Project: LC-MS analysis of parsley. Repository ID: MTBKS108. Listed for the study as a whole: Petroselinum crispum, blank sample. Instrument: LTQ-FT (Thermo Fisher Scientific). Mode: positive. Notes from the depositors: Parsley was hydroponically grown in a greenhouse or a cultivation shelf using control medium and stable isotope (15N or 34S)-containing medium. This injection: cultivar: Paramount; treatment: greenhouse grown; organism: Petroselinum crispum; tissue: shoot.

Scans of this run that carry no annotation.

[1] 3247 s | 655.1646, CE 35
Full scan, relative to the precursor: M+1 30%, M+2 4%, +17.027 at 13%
207.1254|92.8%;271.1376|5.8%;272.1415|7.6%;273.1055|4.8%;274.1342|4.0%;287.0887|100.0%;329.0635|15.9%;351.1603|4.1%
353.1215|3.2%;369.0588|97.4%;395.1387|4.0%;449.2366|7.6%;522.1329|5.3%;636.4225|4.1%;637.1727|11.8%

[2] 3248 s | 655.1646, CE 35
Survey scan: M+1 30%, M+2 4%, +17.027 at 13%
207.0489|100.0%;208.1153|36.9%;287.0850|97.9%;288.1422|53.4%;329.0673|28.1%;330.1505|21.2%;369.0889|79.8%;370.1472|89.9%
383.8864|4.4%;395.1923|4.6%;396.0778|15.9%;449.1254|5.5%;450.2357|7.2%;482.8737|4.8%;523.1488|4.5%;620.1389|6.7%
637.3696|7.6%;638.1855|25.6%

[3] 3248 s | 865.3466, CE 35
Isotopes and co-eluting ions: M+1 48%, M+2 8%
271.0872|100.0%;272.0708|44.9%;415.2948|6.8%;433.0905|43.3%;434.1984|37.7%;475.1069|3.0%;703.4219|5.0%;704.3050|20.4%
794.2001|3.5%;848.1707|6.4%

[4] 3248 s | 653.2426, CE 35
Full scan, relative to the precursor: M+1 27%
271.0727|100.0%;272.0514|74.2%;273.0648|79.5%;435.1526|5.0%;476.3006|3.1%;477.2061|4.6%;519.1144|18.5%;520.1757|26.6%
521.0748|97.8%;567.1311|11.2%;609.2061|4.5%;635.3511|8.1%

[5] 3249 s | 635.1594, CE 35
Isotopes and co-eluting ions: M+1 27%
255.1310|97.7%;301.0681|26.0%;387.1873|6.2%;417.0692|3.4%;503.0770|100.0%;549.0460|5.3%;617.2174|3.4%

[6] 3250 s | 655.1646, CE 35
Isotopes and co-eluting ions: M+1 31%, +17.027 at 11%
207.0605|100.0%;208.1075|58.9%;287.0152|84.9%;288.1014|80.5%;329.2170|23.4%;330.1532|28.5%;353.3234|4.2%;354.1989|4.3%
369.0322|57.7%;370.1037|77.4%;396.3831|10.4%;449.2216|7.6%;450.1412|17.3%;518.1121|5.2%;612.1989|6.6%;620.4908|6.6%
637.6913|9.6%;638.2930|41.9%

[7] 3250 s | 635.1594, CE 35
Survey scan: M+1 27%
255.0206|61.9%;256.1392|68.3%;301.0954|17.1%;302.1846|21.2%;387.1562|3.8%;388.1503|9.7%;503.0736|25.4%;504.0974|100.0%
549.9829|5.5%;618.2427|3.7%

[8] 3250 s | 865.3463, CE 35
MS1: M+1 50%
271.0939|100.0%;272.1568|42.9%;349.2031|6.7%;398.2503|3.6%;415.2878|5.0%;433.1186|47.1%;434.1393|44.3%;518.6190|4.2%
519.6010|3.4%;520.3004|11.9%;618.1823|3.1%;686.1450|6.0%;703.5923|4.7%;704.3505|17.8%;745.2367|5.4%;762.3664|4.6%
812.2306|3.4%;848.2547|5.2%

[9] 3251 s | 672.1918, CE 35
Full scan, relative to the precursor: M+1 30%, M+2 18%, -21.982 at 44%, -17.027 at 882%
287.1147|29.1%;437.6931|26.9%;459.7673|40.5%;473.5645|29.0%;476.2003|25.6%;482.3353|29.1%;508.3306|49.0%;509.3793|20.1%
533.9118|36.3%;542.1873|65.2%;571.0753|23.8%;605.4849|33.3%;626.4857|22.2%;628.2842|32.4%;635.3979|19.7%;650.1134|52.2%
653.3854|100.0%;654.3676|70.8%

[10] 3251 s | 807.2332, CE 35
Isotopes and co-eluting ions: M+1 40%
271.0128|82.6%;272.0799|3.3%;433.0582|8.0%;519.1047|100.0%;520.1079|4.4%;521.1690|3.6%;559.1208|7.3%

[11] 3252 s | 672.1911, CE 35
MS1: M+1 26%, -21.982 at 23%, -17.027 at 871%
271.1854|59.4%;287.0709|26.3%;489.2612|16.4%;504.3942|16.6%;508.6540|48.0%;570.7703|14.3%;583.2117|19.4%;585.1057|14.7%
597.8088|20.2%;605.2626|22.3%;606.0800|23.5%;611.6456|20.3%;627.4108|25.7%;628.4102|30.9%;642.4088|14.7%;647.2076|20.7%
653.4781|39.7%;654.1855|100.0%

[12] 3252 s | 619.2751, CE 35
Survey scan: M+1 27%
271.1286|6.1%;315.2021|3.3%;329.1256|17.3%;601.1535|100.0%

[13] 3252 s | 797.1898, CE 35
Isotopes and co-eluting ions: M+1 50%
271.0567|69.6%;433.0400|6.7%;475.0283|3.6%;519.0724|100.0%;549.0486|4.8%;651.1697|6.2%;710.9839|6.3%

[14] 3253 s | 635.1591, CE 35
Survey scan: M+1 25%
255.0541|55.8%;256.0840|55.0%;301.1849|14.9%;302.1144|16.1%;387.2174|3.5%;388.2327|7.3%;503.1176|28.6%;504.1029|100.0%
550.1619|4.8%;617.5873|3.8%;618.4290|3.8%

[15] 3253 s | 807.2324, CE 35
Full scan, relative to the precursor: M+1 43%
271.0848|84.6%;433.0856|10.0%;519.0943|100.0%;520.2136|4.5%;559.3279|4.3%

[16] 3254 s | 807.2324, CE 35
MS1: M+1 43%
271.0671|95.6%;272.0718|49.2%;433.1572|7.6%;434.1145|6.7%;475.1872|3.0%;519.0982|64.7%;520.0951|100.0%;559.2917|4.2%
560.2343|8.9%;722.1448|4.7%;790.1549|4.8%

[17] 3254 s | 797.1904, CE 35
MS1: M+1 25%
271.0874|77.8%;433.1293|11.0%;475.1861|3.7%;519.1089|100.0%;549.2465|4.6%;651.0231|7.2%;711.0875|4.4%

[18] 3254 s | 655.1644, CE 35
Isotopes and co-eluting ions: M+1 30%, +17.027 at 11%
207.0733|100.0%;208.2033|48.4%;209.1106|16.4%;287.0151|51.4%;288.2205|27.0%;289.0889|31.8%;329.0106|30.2%;330.1651|37.1%
369.3437|36.5%;370.1772|16.0%;371.0744|43.2%;397.3748|14.2%;425.3942|16.0%;524.9101|75.8%;571.2123|23.4%;603.2571|15.3%
613.2322|73.8%;639.1913|99.5%

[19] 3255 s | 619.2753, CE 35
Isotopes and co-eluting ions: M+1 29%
271.1293|6.2%;329.1021|15.4%;601.1995|100.0%

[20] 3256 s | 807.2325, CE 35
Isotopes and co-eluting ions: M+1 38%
271.0813|100.0%;272.0502|44.8%;433.0455|9.0%;434.0421|7.8%;519.1386|85.2%;520.0939|95.5%;559.2343|6.7%;560.2386|7.6%
790.2741|5.3%

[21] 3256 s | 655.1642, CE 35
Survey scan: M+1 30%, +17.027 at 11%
207.1431|53.9%;208.1863|31.5%;209.2282|13.7%;287.1290|18.0%;288.1243|18.4%;289.2108|12.5%;330.0382|34.0%;331.1947|12.1%
370.2534|13.7%;371.1821|22.4%;397.3162|23.0%;451.2484|12.9%;495.3395|12.2%;525.3233|69.9%;597.4017|12.3%;613.3817|36.0%
627.6821|15.9%;639.1827|100.0%

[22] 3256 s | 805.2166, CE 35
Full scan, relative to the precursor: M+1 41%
271.0430|77.0%;433.1541|10.6%;475.2113|3.9%;519.0878|100.0%;557.1382|5.6%;787.3058|4.8%

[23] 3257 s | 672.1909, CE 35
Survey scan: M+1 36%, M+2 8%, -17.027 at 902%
271.0698|100.0%;587.0844|24.0%;629.1994|8.5%;655.2050|8.2%

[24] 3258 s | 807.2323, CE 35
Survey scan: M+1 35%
271.0717|99.4%;272.0582|55.2%;273.1154|32.0%;432.9888|6.9%;434.0811|6.6%;435.1843|8.2%;477.2123|3.7%;519.0780|44.3%
520.1576|81.8%;521.0849|100.0%;559.2918|3.8%;560.1732|7.8%;561.2445|7.3%;723.2029|3.5%;791.3151|5.4%

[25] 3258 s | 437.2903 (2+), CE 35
177.1759|20.1%;350.9953|17.1%;364.0132|32.5%;367.1963|22.5%;379.3489|32.4%;393.1920|42.8%;401.2049|23.9%;402.3833|86.1%
411.0700|77.6%;415.1775|27.7%;419.1866|32.6%;428.4951|22.2%;446.3145|76.9%;455.0875|29.4%;476.4503|41.1%;490.2746|100.0%
534.4178|34.0%;578.4805|24.2%

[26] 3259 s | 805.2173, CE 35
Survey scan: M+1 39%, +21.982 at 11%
271.0125|87.4%;433.1082|9.7%;519.0866|100.0%;557.2233|10.0%;629.2456|3.2%;787.0604|5.3%

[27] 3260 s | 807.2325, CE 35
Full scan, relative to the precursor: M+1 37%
271.0486|97.8%;272.1273|70.5%;273.1765|30.2%;433.1952|7.3%;434.0836|6.8%;435.0280|5.8%;503.2338|4.0%;519.0496|51.7%
520.0826|87.5%;521.1675|100.0%;559.1845|3.7%;560.2017|7.6%;561.2440|7.8%;790.5717|3.4%;791.3737|4.3%

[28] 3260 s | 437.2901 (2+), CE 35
303.1770|34.2%;305.1064|24.2%;322.8398|22.9%;346.9955|22.7%;367.2473|28.4%;384.9542|21.1%;390.9400|25.6%;402.2744|100.0%
410.7979|47.8%;415.0781|26.9%;419.2441|71.5%;424.9672|24.9%;428.2720|26.0%;446.2273|68.9%;455.0921|39.2%;476.1983|35.0%
490.3480|95.1%;534.3301|59.6%

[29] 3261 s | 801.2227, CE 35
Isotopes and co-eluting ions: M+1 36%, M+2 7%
286.0788|9.1%;301.1724|100.0%;783.1453|5.8%

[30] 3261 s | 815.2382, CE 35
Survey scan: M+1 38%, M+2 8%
271.1237|98.3%;313.1694|5.4%;417.2009|3.0%;433.1919|6.8%;519.1032|100.0%;564.7678|3.0%;565.3705|4.3%;628.2307|3.1%
683.1938|11.9%;715.1617|4.7%;729.0489|4.3%;771.4064|5.0%;797.0135|16.5%
